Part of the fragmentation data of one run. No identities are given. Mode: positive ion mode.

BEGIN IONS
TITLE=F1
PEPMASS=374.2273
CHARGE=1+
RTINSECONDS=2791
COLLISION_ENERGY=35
119.897 4
135.168 7
136.143 10
174.996 15
189.121 7
193.024 14
194.054 25
199.127 6
211.062 44
212.174 100
240.159 5
321.093 9
339.265 7
356.421 9
360.167 4
364.819 4
END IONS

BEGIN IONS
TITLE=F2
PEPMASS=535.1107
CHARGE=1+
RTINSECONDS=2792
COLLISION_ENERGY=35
287.107 100
449.096 24
END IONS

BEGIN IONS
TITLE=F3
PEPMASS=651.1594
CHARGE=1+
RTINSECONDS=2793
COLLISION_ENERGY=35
271.090 100
433.076 20
519.122 25
END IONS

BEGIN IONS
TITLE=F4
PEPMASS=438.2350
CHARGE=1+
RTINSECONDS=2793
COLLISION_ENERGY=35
274.076 25
297.292 25
312.338 29
315.198 19
354.308 37
363.077 61
391.245 100
394.409 21
403.343 25
420.408 39
423.468 24
END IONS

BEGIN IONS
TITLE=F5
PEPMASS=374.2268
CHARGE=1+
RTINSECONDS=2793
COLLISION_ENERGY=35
119.122 4
119.990 8
135.026 9
136.057 4
175.043 14
188.941 6
192.928 8
194.057 40
211.115 44
212.087 100
217.167 6
356.276 36
END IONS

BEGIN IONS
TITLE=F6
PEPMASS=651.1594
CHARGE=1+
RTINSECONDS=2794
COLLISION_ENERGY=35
271.115 100
272.092 16
433.118 23
434.157 5
519.158 23
520.260 7
END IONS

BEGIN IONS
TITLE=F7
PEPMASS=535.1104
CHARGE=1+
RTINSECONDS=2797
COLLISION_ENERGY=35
287.073 100
288.078 55
449.102 21
450.186 20
492.198 4
END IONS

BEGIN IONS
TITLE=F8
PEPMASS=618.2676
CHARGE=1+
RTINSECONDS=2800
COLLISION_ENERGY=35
320.213 23
338.181 100
END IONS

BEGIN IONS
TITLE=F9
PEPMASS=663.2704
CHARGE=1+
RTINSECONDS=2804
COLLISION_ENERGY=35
397.253 5
415.313 11
500.319 4
501.346 5
521.185 4
543.309 5
591.195 6
601.253 29
615.386 32
618.320 11
619.425 26
627.351 14
631.293 6
644.514 25
645.226 100
END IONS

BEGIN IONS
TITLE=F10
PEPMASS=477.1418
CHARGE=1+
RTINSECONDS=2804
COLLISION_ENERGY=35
193.159 6
228.128 7
229.160 100
241.144 65
253.198 99
264.777 7
271.178 59
295.155 53
301.199 11
315.214 6
337.125 38
413.077 7
423.181 24
441.179 50
448.490 6
458.427 15
459.134 60
460.369 13
END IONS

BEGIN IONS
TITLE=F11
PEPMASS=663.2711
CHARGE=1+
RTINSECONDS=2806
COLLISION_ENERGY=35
382.273 4
414.387 9
556.028 4
601.301 27
613.311 5
615.443 20
618.302 6
619.311 18
627.373 12
631.494 6
644.463 24
645.355 100
END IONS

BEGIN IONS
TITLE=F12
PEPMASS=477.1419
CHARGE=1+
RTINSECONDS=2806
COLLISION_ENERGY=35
176.145 7
229.135 100
241.151 49
253.150 89
264.964 10
271.144 65
283.120 8
294.993 20
301.168 9
313.203 8
319.014 15
337.080 24
423.038 31
433.374 9
441.173 62
449.493 7
458.661 15
459.282 66
END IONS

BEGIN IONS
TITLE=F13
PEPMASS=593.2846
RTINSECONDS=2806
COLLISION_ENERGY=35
243.222 18
252.825 14
255.112 15
262.731 17
345.175 28
369.045 19
400.332 19
413.073 31
417.373 21
428.081 28
431.199 31
453.107 16
472.291 18
551.884 19
557.282 20
565.613 22
574.445 21
575.364 100
END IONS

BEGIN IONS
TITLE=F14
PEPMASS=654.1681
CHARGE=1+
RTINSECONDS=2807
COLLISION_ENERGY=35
271.065 97
272.091 100
273.074 76
274.059 18
433.109 15
434.152 21
435.160 48
436.208 14
491.221 9
521.216 10
636.181 4
END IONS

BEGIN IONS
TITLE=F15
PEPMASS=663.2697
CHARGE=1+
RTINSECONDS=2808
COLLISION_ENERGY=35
501.366 5
601.355 18
615.365 10
619.519 10
627.251 14
645.115 100
END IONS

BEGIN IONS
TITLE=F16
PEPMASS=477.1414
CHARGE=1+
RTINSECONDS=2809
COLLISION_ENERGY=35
228.280 15
229.157 86
241.112 45
253.089 91
265.046 8
271.167 100
283.238 10
285.094 5
294.997 14
300.982 7
319.144 20
337.211 40
392.144 6
423.105 15
441.224 64
459.315 96
462.399 11
468.297 8
END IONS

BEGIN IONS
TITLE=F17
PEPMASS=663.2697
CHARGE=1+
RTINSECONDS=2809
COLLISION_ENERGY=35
359.057 5
416.190 5
486.241 6
488.399 7
501.565 6
542.983 7
588.063 8
601.462 14
602.480 15
615.384 5
616.410 17
619.500 14
623.031 7
628.381 22
631.254 5
632.201 14
645.120 15
646.091 100
END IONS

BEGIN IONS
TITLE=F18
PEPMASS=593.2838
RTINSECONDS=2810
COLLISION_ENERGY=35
243.249 24
271.238 26
287.040 21
301.126 9
345.274 9
368.363 18
388.941 9
409.401 8
460.184 11
465.365 11
502.723 16
513.379 14
521.336 8
523.363 9
561.860 12
573.033 14
575.325 100
583.903 10
END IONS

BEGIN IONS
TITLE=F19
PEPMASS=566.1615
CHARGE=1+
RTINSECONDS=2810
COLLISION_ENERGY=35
271.079 100
272.113 8
403.178 5
433.120 53
434.168 7
END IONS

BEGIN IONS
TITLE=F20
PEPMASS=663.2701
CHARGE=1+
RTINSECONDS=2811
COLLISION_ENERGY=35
425.988 7
486.242 27
500.343 5
507.332 5
554.638 9
570.150 9
577.626 9
587.894 25
597.692 6
602.263 23
616.417 16
619.732 24
620.634 6
629.459 6
632.271 11
645.460 82
646.398 100
653.398 14
END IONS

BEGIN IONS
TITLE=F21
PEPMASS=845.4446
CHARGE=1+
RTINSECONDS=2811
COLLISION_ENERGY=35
422.883 19
484.794 24
559.326 21
597.112 52
669.611 58
683.102 50
711.282 24
713.715 25
735.346 18
736.950 22
766.336 34
767.248 39
797.067 22
801.390 26
813.451 30
823.600 35
827.253 100
837.368 22
END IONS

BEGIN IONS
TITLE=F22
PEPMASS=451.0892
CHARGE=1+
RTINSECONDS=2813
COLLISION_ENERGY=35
202.965 100
END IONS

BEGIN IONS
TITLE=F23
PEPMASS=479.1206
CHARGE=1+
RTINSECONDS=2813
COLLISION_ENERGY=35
317.101 100
461.352 10
END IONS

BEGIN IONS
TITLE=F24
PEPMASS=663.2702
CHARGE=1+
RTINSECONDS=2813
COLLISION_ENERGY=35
425.997 5
484.186 6
486.114 20
532.383 12
587.995 35
599.980 5
601.311 12
602.410 28
615.434 5
619.336 16
620.221 12
621.093 6
627.394 7
628.345 12
632.397 6
645.322 76
646.331 100
647.531 7
END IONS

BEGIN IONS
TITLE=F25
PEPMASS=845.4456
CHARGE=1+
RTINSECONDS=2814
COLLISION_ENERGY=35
405.434 21
419.395 16
429.012 17
535.134 18
551.130 22
597.305 100
650.164 17
665.457 30
683.271 91
684.468 20
713.457 28
729.679 29
742.126 22
755.248 25
799.026 17
806.671 33
809.250 50
814.087 55
END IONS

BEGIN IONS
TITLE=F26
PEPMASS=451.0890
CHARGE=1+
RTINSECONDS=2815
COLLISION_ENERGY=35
202.984 100
END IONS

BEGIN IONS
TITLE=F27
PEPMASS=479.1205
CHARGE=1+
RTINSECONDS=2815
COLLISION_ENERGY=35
317.195 100
461.356 8
END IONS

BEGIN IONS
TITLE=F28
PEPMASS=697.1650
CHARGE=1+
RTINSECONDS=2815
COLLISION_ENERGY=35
302.047 8
317.112 100
565.102 73
664.260 6
END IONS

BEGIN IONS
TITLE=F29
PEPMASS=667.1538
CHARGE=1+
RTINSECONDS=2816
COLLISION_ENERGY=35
271.088 50
287.123 32
519.165 29
535.163 27
648.613 34
649.237 100
END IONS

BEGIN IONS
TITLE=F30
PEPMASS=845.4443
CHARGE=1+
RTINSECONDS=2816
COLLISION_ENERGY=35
434.862 10
492.916 9
496.290 10
579.090 18
597.324 100
650.339 30
667.794 10
683.438 31
688.688 18
741.193 9
759.561 9
783.764 9
788.840 10
798.062 12
809.390 13
814.491 9
823.160 18
827.501 36
END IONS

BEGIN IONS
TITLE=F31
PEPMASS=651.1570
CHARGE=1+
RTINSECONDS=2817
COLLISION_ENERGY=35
271.060 100
433.152 22
519.236 19
END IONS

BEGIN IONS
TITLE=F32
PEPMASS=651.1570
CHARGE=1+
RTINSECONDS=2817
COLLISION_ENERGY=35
271.127 100
433.164 24
519.171 24
END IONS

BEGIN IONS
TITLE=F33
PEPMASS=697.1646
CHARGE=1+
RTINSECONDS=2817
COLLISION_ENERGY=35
302.125 8
317.108 100
565.180 68
END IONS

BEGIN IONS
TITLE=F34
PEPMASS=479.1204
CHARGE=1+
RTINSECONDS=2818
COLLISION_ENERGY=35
254.192 4
271.279 4
317.185 100
434.223 5
460.345 5
461.389 8
END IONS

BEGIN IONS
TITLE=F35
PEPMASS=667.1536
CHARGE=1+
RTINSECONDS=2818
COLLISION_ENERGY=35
271.171 37
287.169 16
519.221 25
535.118 16
649.100 100
END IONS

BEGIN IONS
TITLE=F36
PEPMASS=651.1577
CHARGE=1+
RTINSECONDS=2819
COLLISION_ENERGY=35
271.080 100
433.096 20
519.147 25
END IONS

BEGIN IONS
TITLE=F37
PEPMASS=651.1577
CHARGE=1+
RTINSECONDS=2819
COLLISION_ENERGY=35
271.131 100
433.142 19
519.128 34
565.130 4
END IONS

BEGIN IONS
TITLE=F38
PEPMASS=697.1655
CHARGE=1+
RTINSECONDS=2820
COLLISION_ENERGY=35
302.087 8
317.087 100
565.175 66
END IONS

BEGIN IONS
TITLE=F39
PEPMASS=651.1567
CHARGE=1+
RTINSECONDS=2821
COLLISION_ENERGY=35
271.101 100
433.129 17
519.191 28
END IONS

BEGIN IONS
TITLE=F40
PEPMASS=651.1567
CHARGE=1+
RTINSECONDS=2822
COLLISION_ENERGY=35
271.112 100
433.115 17
519.159 39
565.136 4
END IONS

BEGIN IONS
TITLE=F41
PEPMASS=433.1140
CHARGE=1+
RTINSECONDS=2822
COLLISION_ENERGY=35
271.101 100
END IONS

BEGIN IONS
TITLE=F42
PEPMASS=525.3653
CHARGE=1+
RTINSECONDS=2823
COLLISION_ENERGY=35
259.236 8
289.045 8
331.083 17
345.229 19
349.051 8
425.434 10
430.124 9
439.023 12
476.718 16
478.381 8
479.290 24
481.274 44
489.581 12
490.463 13
493.321 35
507.221 100
508.454 14
510.453 10
END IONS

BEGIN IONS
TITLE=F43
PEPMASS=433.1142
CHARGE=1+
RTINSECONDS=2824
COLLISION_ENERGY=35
271.045 100
END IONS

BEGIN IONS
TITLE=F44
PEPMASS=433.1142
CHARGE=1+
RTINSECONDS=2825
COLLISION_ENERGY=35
271.078 100
END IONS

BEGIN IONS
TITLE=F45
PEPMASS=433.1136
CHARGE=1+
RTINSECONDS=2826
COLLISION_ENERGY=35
271.058 100
END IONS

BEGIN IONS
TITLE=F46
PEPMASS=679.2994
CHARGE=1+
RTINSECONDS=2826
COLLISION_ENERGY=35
464.334 5
490.286 6
508.272 4
522.279 100
523.291 8
611.353 5
629.298 12
643.281 43
647.276 35
661.257 23
END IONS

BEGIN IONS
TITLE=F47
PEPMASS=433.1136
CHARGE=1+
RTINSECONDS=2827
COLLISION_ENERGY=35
271.112 100
END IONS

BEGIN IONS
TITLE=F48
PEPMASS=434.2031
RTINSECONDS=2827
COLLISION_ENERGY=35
271.079 47
272.077 100
END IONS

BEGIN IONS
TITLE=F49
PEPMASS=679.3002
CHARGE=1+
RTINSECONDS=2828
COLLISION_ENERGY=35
464.320 5
490.290 5
522.246 100
523.326 7
611.293 4
629.289 11
643.317 41
647.243 36
660.665 4
661.345 20
END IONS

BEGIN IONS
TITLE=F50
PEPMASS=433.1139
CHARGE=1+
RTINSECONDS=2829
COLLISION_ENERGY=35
271.095 100
END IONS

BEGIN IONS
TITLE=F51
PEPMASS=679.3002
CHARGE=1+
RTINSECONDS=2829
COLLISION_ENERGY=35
464.441 4
490.344 5
508.339 5
522.293 100
523.296 5
611.320 5
629.351 10
643.327 46
647.341 42
648.332 4
661.273 28
END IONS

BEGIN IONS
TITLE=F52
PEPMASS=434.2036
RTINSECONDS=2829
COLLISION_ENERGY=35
271.046 44
272.083 100
END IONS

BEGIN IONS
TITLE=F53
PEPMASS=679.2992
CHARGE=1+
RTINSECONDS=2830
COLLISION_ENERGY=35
464.319 5
490.323 5
522.265 100
523.327 6
611.331 5
629.311 12
643.283 41
647.285 36
661.233 24
END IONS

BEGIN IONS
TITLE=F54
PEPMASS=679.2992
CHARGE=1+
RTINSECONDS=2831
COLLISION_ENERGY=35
464.429 5
490.387 4
522.339 100
611.390 5
629.342 12
643.333 44
647.335 38
661.262 28
END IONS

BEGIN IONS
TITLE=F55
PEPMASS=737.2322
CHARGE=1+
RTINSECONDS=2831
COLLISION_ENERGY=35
271.048 100
433.089 58
575.310 12
END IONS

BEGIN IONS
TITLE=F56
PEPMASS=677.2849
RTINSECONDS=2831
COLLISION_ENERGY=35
490.341 4
520.297 39
522.261 100
538.309 4
641.288 4
645.240 17
659.174 13
END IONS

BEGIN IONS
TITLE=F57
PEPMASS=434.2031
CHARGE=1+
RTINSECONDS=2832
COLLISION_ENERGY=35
271.094 49
272.121 100
END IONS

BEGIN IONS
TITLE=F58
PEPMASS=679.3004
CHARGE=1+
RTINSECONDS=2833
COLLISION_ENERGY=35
464.370 5
490.372 5
508.244 4
522.320 100
611.344 5
629.327 11
643.280 44
647.296 40
661.279 27
END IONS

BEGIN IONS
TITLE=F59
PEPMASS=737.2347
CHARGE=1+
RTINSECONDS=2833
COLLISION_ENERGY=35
271.098 100
433.094 55
575.301 11
END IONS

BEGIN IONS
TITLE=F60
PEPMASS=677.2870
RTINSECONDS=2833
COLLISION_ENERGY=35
520.301 39
522.383 100
538.340 4
645.264 14
659.332 9
END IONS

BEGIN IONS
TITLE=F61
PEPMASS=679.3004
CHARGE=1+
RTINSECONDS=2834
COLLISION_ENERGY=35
286.167 8
301.129 100
463.221 23
492.327 5
522.339 21
523.259 63
524.297 76
549.134 15
613.356 6
621.346 5
630.300 5
631.303 15
644.401 24
645.319 42
648.221 36
649.361 64
662.495 19
663.317 25
END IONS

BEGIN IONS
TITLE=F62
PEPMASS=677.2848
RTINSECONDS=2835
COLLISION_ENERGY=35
520.335 41
522.299 100
538.308 5
641.342 4
645.414 13
659.449 7
END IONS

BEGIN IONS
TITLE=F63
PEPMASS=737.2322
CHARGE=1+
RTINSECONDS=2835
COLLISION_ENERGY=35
271.133 100
433.080 56
575.169 11
END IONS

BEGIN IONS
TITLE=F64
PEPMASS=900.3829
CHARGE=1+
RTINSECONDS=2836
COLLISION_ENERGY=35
261.163 14
275.207 12
330.179 100
390.177 13
465.380 10
491.442 7
507.304 11
535.283 14
580.304 24
604.328 13
606.374 17
716.360 77
719.341 10
758.476 15
785.402 41
813.371 23
882.423 19
883.463 9
END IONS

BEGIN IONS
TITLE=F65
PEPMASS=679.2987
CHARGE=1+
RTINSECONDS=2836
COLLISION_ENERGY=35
286.091 10
301.226 100
463.182 25
492.340 5
509.086 4
522.291 15
523.324 50
524.304 66
549.219 11
613.353 5
631.396 15
644.337 12
645.282 41
648.375 20
649.422 51
662.311 9
663.295 31
END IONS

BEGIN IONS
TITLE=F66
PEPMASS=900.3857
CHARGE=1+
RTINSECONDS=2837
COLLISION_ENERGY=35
261.128 15
275.142 17
312.268 9
330.179 100
390.251 14
465.416 10
507.206 11
535.169 12
580.381 24
604.366 18
606.367 15
716.257 75
719.387 9
758.448 13
785.403 39
813.440 26
882.383 27
883.469 12
END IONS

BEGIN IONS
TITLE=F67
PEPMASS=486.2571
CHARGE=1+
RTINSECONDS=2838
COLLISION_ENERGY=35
144.947 6
162.920 17
292.886 8
302.861 7
320.289 17
320.986 83
338.873 100
END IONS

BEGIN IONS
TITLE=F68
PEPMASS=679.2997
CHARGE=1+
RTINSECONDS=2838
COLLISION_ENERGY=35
271.104 4
286.164 9
301.096 100
463.205 25
466.228 5
522.242 9
523.273 27
524.276 49
549.137 13
613.294 5
631.358 9
644.674 9
645.366 32
648.381 7
649.412 51
662.592 4
663.362 18
END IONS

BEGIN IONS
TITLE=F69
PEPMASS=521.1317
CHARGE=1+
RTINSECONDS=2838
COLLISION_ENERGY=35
271.145 5
273.013 100
297.201 5
315.116 10
339.196 5
381.197 7
485.179 8
503.090 19
END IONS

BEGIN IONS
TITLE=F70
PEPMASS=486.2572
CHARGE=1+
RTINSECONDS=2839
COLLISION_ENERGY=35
144.972 6
162.944 18
292.875 8
303.031 7
320.276 17
320.924 85
338.939 100
468.131 4
468.786 25
END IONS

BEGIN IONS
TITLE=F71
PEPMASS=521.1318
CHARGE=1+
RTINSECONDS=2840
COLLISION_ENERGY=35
153.005 4
271.147 10
272.338 16
273.097 100
297.192 7
315.200 10
339.221 5
381.138 8
485.166 8
503.130 19
END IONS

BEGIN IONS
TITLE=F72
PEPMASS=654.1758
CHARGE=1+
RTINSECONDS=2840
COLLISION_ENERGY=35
271.078 46
272.087 53
273.162 35
274.225 19
405.151 7
406.175 7
519.444 11
520.208 33
521.132 58
522.219 100
END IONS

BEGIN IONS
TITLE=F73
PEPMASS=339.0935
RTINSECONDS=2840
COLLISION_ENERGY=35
162.935 11
175.102 9
183.174 8
217.083 12
219.115 82
250.199 6
251.051 16
260.950 11
279.301 12
293.272 24
294.243 10
303.032 24
307.197 12
311.211 19
320.262 70
321.100 100
325.144 9
329.732 15
END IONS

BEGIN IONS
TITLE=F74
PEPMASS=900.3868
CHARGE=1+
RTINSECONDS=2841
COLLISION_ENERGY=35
261.092 15
275.138 14
312.142 12
330.200 100
390.245 18
465.302 12
507.224 10
535.345 8
580.331 28
604.410 13
606.331 19
716.338 70
719.343 9
758.312 15
785.409 40
813.354 32
882.395 25
883.394 8
END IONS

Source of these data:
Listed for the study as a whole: Petroselinum crispum, blank sample
Instrument: LTQ-FT (Thermo Fisher Scientific)
Sample: tissue: shoot; cultivar: Paramount; treatment: cultivation shelf grown, 34S labeled; organism: Petroselinum crispum
Data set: LC-MS analysis of parsley
